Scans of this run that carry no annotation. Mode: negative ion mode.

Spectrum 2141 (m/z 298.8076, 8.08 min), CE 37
strong (>30%): 152.2981 141.5908 91.2607 72.0919 278.8958 54.1320 168.6751 114.6311 70.5593

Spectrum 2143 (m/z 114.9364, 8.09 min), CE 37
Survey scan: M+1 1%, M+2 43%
strong (>30%): 114.9365
medium (5-30%): 97.3876
weak (<5%): 62.2702 76.3245 55.7136 50.9758 63.8926

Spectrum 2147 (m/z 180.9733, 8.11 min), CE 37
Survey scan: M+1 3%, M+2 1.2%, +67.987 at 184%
strong (>30%): 112.9859

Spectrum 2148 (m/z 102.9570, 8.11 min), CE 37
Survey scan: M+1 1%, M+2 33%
strong (>30%): 59.0139
medium (5-30%): 71.9894 74.9625 66.9172

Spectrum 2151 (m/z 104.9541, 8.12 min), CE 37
strong (>30%): 71.7478 97.3862 71.9677 51.1277

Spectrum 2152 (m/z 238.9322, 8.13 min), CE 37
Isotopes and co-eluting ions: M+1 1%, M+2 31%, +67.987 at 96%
strong (>30%): 102.9571
medium (5-30%): 72.1158 97.3846 114.3980
weak (<5%): 112.9860 208.1728 55.1570 84.8312 196.3176

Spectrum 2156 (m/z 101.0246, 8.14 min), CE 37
strong (>30%): 84.9515

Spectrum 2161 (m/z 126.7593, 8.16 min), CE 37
strong (>30%): 126.9053

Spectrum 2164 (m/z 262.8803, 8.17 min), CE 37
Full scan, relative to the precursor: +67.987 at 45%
strong (>30%): 126.9052 70.4581 97.3863 194.8935 70.4539
medium (5-30%): 71.5291 173.1666 58.3980 142.2866

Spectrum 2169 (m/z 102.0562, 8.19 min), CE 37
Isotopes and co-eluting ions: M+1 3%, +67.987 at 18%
strong (>30%): 71.7613 53.1946 70.6892 82.1527

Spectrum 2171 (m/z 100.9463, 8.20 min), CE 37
strong (>30%): 100.9464
weak (<5%): 84.9515

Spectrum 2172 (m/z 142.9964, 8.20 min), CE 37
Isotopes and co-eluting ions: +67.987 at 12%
strong (>30%): 75.0088
medium (5-30%): 97.0388 105.0110 104.0189

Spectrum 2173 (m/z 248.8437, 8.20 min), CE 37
strong (>30%): 112.9859
medium (5-30%): 98.9493
weak (<5%): 248.8437

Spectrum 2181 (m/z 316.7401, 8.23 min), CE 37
strong (>30%): 112.9860
medium (5-30%): 316.7398 180.9735
weak (<5%): 126.9059

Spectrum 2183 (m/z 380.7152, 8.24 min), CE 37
strong (>30%): 126.9053
medium (5-30%): 380.7156

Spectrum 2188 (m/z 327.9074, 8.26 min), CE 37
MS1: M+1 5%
strong (>30%): 126.9054
medium (5-30%): 71.2531
weak (<5%): 97.3847 71.2496

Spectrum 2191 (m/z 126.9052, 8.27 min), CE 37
strong (>30%): 126.9054

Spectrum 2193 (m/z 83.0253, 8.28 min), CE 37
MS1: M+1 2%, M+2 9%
strong (>30%): 83.0254
medium (5-30%): 76.4775 60.3501

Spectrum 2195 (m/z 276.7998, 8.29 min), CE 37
strong (>30%): 126.9054 276.8000

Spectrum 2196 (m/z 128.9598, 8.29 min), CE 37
strong (>30%): 113.2398 58.6817

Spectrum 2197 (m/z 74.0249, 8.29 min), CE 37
strong (>30%): 64.5635 65.4070

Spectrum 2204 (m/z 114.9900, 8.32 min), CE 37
strong (>30%): 72.6010 70.8400 100.4659 107.3158 52.2471

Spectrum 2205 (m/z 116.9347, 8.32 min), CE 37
strong (>30%): 116.9349 73.0296
medium (5-30%): 99.0094

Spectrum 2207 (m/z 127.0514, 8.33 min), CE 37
strong (>30%): 126.9054

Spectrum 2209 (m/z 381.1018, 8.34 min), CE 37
strong (>30%): 126.9054
medium (5-30%): 145.0623

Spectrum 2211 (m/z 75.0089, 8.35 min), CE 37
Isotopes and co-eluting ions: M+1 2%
strong (>30%): 75.0089
medium (5-30%): 72.9932
weak (<5%): 70.7531

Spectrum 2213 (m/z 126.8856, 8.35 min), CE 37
strong (>30%): 126.9052

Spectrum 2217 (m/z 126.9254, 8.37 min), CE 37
strong (>30%): 126.9054
weak (<5%): 127.0517

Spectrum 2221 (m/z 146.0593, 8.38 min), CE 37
strong (>30%): 128.0553 129.0392
medium (5-30%): 74.0248 85.0490 64.9574

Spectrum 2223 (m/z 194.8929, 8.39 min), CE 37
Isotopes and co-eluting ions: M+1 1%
strong (>30%): 126.9053
weak (<5%): 194.8931

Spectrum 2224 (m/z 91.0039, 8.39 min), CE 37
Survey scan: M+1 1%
strong (>30%): 72.6869 86.2066 57.2876 51.3689

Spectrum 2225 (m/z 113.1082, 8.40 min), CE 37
strong (>30%): 68.9959 84.9907
medium (5-30%): 83.9126 77.1054 79.9243

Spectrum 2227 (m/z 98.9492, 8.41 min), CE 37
strong (>30%): 98.9492
weak (<5%): 82.9544

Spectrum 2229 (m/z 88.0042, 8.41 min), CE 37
strong (>30%): 55.2169 56.8798

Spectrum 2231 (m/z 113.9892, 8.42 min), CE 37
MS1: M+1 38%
strong (>30%): 74.3580 89.8568

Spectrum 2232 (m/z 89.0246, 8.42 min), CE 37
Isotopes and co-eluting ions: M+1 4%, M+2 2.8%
strong (>30%): 89.0246 72.0911 52.5422

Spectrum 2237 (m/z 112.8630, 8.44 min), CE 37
strong (>30%): 68.9958
medium (5-30%): 84.9907 98.1661 66.3837 57.5140

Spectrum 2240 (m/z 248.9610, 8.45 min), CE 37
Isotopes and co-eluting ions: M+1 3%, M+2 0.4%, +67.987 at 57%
strong (>30%): 112.9859 98.9492
weak (<5%): 126.9055 71.9690

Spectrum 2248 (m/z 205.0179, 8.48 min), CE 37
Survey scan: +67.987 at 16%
strong (>30%): 145.0621
medium (5-30%): 127.0514 95.9608 79.8952

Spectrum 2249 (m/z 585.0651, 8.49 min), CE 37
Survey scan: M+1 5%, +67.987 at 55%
strong (>30%): 145.0620 213.0501
medium (5-30%): 112.9859 72.6115 380.5045 88.2939 54.4096

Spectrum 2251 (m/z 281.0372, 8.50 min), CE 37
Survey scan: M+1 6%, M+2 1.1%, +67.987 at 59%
strong (>30%): 146.0659 214.0524
medium (5-30%): 145.0620 71.8822 71.8788 150.0433 249.1098 112.9687

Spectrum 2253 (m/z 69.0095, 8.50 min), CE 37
strong (>30%): 69.0095 58.7550 57.3517 55.0517 66.8935

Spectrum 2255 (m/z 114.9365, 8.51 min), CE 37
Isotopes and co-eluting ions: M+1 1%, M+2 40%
strong (>30%): 114.9367
medium (5-30%): 71.5017
weak (<5%): 79.9479 86.8071 108.8077 84.6434 53.4903

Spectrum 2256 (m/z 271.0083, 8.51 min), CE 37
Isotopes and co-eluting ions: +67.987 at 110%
strong (>30%): 203.0214 126.9056 145.0626
medium (5-30%): 185.0129 233.0094 217.9879

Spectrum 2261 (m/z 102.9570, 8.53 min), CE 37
strong (>30%): 59.0138
medium (5-30%): 88.4806 83.2395 51.3534

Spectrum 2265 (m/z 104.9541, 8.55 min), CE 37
strong (>30%): 97.3219 57.2005 94.5672 57.0918

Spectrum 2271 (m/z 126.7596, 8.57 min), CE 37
strong (>30%): 126.9054

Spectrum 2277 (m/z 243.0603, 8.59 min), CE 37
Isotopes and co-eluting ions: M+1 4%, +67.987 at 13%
strong (>30%): 145.0622
medium (5-30%): 75.0091 127.0519 137.9205

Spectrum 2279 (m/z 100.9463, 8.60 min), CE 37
strong (>30%): 100.9464
weak (<5%): 84.9514

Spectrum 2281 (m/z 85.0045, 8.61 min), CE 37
strong (>30%): 85.0044 60.1859

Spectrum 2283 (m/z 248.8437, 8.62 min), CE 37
strong (>30%): 112.9859 98.9493
medium (5-30%): 248.8441 126.9053
weak (<5%): 56.9337

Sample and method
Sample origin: Mus musculus
Mass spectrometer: Thermo Q Exactive Plus Orbitrap
Preparation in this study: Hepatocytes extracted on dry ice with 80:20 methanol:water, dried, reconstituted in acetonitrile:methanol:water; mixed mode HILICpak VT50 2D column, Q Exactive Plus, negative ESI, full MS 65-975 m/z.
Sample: material: primary hepatocytes; genotype: GLS2 knockout; time: 60 min after glutamine; treatment: 5 mM glutamine resupply after glutamine-free medium; chromatography: Other; HILICpak VT50 2D column (150 mm x 2.0 mm, 5 µm particle size, Shodex, Japan)
Title: GLS2KO vs WT mouse hepatocytes
